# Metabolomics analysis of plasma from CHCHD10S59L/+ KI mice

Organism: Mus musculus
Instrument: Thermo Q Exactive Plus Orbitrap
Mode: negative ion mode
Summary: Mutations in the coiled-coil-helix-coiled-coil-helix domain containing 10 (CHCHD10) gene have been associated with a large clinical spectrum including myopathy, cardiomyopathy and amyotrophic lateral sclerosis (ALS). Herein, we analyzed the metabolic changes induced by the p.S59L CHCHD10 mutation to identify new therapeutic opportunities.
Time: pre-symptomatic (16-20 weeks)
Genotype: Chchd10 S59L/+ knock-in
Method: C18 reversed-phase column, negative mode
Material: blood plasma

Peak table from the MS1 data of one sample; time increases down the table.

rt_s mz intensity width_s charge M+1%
79 290.692 2.5e5 4 - -
79 176.056 2.2e5 2 - -
80 393.014 9.7e5 9 - -
80 579.084 4.7e5 12 - -
80 373.010 3.1e5 2 - -
80 460.116 6.1e5 3 - -
80 219.014 2.5e5 3 - -
80 206.997 1.7e5 2 - -
80 133.923 3.3e5 4 - -
80 117.018 2.6e5 4 - -
81 203.997 5.3e5 2 - -
81 341.002 3.5e5 8 - -
81 59.012 3.0e5 8 - -
81 171.077 1.7e5 2 - -
81 415.964 3.0e5 2 - -
81 78.971 1.8e5 3 - -
81 99.924 9.6e5 12 - -
81 143.034 2.7e5 1 - -
82 291.213 1.1e6 6 - -
82 226.976 3.9e5 3 - -
82 628.092 3.1e5 2 - -
82 642.094 2.8e5 1 - -
82 622.133 3.5e5 6 - -
82 88.039 6.0e5 2 - -
82 373.009 4.4e5 3 - -
83 291.476 2.1e5 2 - -
83 627.092 7.8e5 13 - -
83 217.016 2.0e5 8 - -
84 661.098 9.2e5 11 1 37
84 135.970 3.1e5 9 - -
84 674.042 3.0e5 10 - -
84 691.004 3.0e5 9 - -
84 642.093 1.9e5 4 - -
84 607.133 2.5e5 2 - -
84 100.932 2.2e5 2 - -
84 67.274 1.8e5 4 - -
84 88.038 4.7e5 2 - -
84 685.005 1.7e5 6 - -
85 630.993 2.4e5 12 - -
85 638.148 1.1e6 5 1 31
85 68.994 6.5e5 12 - -
85 290.957 4.0e5 6 - -
85 274.077 2.1e5 5 - -
85 344.164 1.8e5 7 - -
85 351.057 3.5e5 4 - -
85 648.088 2.7e5 5 - -
85 99.008 2.1e5 5 - -
86 483.111 5.9e5 4 - -
86 129.018 1.1e6 7 - -
86 184.954 9.2e5 8 - -
86 85.028 4.4e5 7 - -
86 314.070 2.4e5 6 - -
86 93.381 1.9e5 6 - -
86 88.011 2.6e5 5 - -
86 58.302 2.6e5 7 - -
86 691.059 2.7e5 5 - -
86 177.040 2.3e5 4 - -
87 692.006 3.2e5 5 - -
87 406.993 2.7e5 6 - -
87 348.999 6.3e5 17 - -
87 447.959 5.9e5 5 - -
87 687.003 4.3e5 15 1 33
87 154.998 2.4e5 1 - -
88 505.093 3.9e5 4 - -
88 157.061 3.9e5 12 - -
88 329.040 7.7e5 10 - -
88 203.067 3.0e5 9 - -
88 714.010 2.5e5 10 - -
88 425.006 2.4e5 3 - -
88 145.923 2.0e5 7 - -
88 659.072 2.0e5 3 - -
88 478.017 1.9e5 6 - -
88 345.964 7.1e5 7 1 16
88 234.081 4.8e5 16 - -
88 216.070 4.2e5 15 - -
89 75.007 1.1e6 10 - -
89 181.013 1.7e5 3 - -
89 175.072 5.1e5 17 - -
89 329.031 3.3e5 12 - -
89 78.971 1.9e5 13 - -
89 458.110 6.6e5 5 1 25
89 145.036 5.2e5 4 - -
89 289.938 4.2e5 7 - -
89 248.054 1.7e5 2 - -
90 135.894 8.4e5 8 - -
90 647.086 8.3e5 10 - -
90 646.089 4.6e5 17 - -
90 225.061 1.8e5 14 - -
90 649.085 5.5e5 7 1 37
90 333.004 2.8e5 12 - -
90 401.954 2.9e5 5 - -
91 118.926 4.8e5 8 - -
91 351.998 7.9e5 24 - -
91 157.900 7.3e5 8 - -
91 78.958 2.8e5 5 - -
91 701.996 2.4e5 5 - -
91 279.909 1.9e5 8 - -
91 68.994 5.8e5 2 - -
91 111.019 3.0e5 6 - -
91 315.885 1.9e5 4 - -
92 99.925 9.7e5 2 - -
92 128.034 2.2e5 5 - -
92 411.983 1.9e5 9 - -
92 698.000 5.4e5 7 1 37
92 331.046 1.9e5 25 - -
92 411.033 1.8e5 8 - -
92 191.842 3.0e5 5 - -
93 68.994 5.9e5 9 - -
93 286.993 2.4e5 26 - -
93 310.097 7.7e5 5 - -
93 148.043 2.1e5 5 - -
93 220.065 1.9e5 6 - -
93 99.924 7.3e5 2 - -
93 244.940 6.8e5 6 - -
93 193.839 3.1e5 7 - -
93 216.853 2.1e5 6 - -
93 283.995 1.8e5 22 - -
93 443.921 6.6e5 14 - -
93 265.944 1.7e5 5 - -
94 75.007 1.1e6 57 - -
94 133.050 2.5e5 6 - -
94 375.026 1.9e5 4 - -
94 200.949 3.7e5 6 - -
94 255.060 1.7e5 12 - -
94 199.072 3.2e5 6 - -
95 288.121 2.6e5 5 1 19
95 214.929 1.7e5 3 - -
95 168.835 1.2e6 8 - -
95 99.924 6.5e5 1 - -
95 174.828 4.0e5 8 - -
95 271.877 2.3e5 4 - -
96 275.846 2.7e5 3 - -
96 197.902 2.6e5 5 - -
96 351.016 2.2e5 13 - -
96 367.011 9.3e5 25 - -
96 114.933 7.4e5 10 - -
96 460.923 5.9e5 8 - -
96 229.047 5.4e5 7 - -
96 269.880 4.2e5 3 - -
96 331.996 2.8e5 28 - -
96 257.820 2.8e5 4 - -
96 159.859 2.0e5 3 - -
96 352.014 2.0e5 16 - -
96 239.903 1.8e5 5 - -
96 305.856 3.9e5 3 - -
96 225.897 3.9e5 8 - -
96 207.836 3.5e5 3 - -
96 196.028 3.2e5 10 - -
96 205.839 2.9e5 4 - -
96 213.889 2.3e5 3 - -
96 231.932 1.9e5 9 - -
97 71.012 5.9e5 6 - -
97 292.872 4.7e5 3 - -
97 307.853 2.8e5 3 - -
97 277.842 2.4e5 3 - -
97 323.029 1.7e5 12 - -
97 272.958 3.0e5 2 - -
97 118.926 4.5e5 6 - -
97 261.851 1.8e5 4 - -
97 370.008 1.1e6 27 1 13
97 114.933 7.1e5 28 - -
97 201.802 4.4e5 4 - -
97 219.077 2.1e5 3 - -
97 321.967 1.8e5 16 - -
98 130.050 2.2e5 5 - -
98 298.974 2.6e5 4 - -
98 315.953 2.4e5 5 - -
99 130.086 1.1e6 5 1 8
99 227.960 8.7e5 5 - -
99 214.950 2.8e5 3 - -
99 484.004 2.6e5 5 - -
99 347.031 6.6e5 4 1 15
99 273.002 4.7e5 4 - -
99 235.919 3.4e5 4 - -
99 323.935 3.0e5 5 - -
99 137.891 2.5e5 3 - -
99 268.044 2.1e5 4 - -
99 430.069 1.9e5 4 - -
100 135.894 6.9e5 3 - -
100 153.868 4.6e5 6 - -
100 217.944 4.0e5 3 - -
100 304.034 2.1e5 4 - -
100 159.893 1.7e5 43 - -
100 251.913 5.5e5 6 - -
100 432.120 5.0e5 3 1 27
100 412.061 4.4e5 4 1 19
100 132.899 3.3e5 3 - -
100 155.865 3.0e5 6 - -
100 199.941 1.9e5 4 - -
100 441.035 1.9e5 3 - -
100 206.915 1.7e5 5 - -
100 331.072 5.3e5 5 - -
100 301.026 4.3e5 4 - -
100 337.003 4.1e5 4 - -
100 253.910 2.1e5 5 - -
100 375.026 1.8e5 5 - -
100 404.017 1.7e5 3 - -
100 285.963 1.7e5 4 - -
100 381.006 2.6e5 19 - -
100 124.006 2.3e5 12 - -
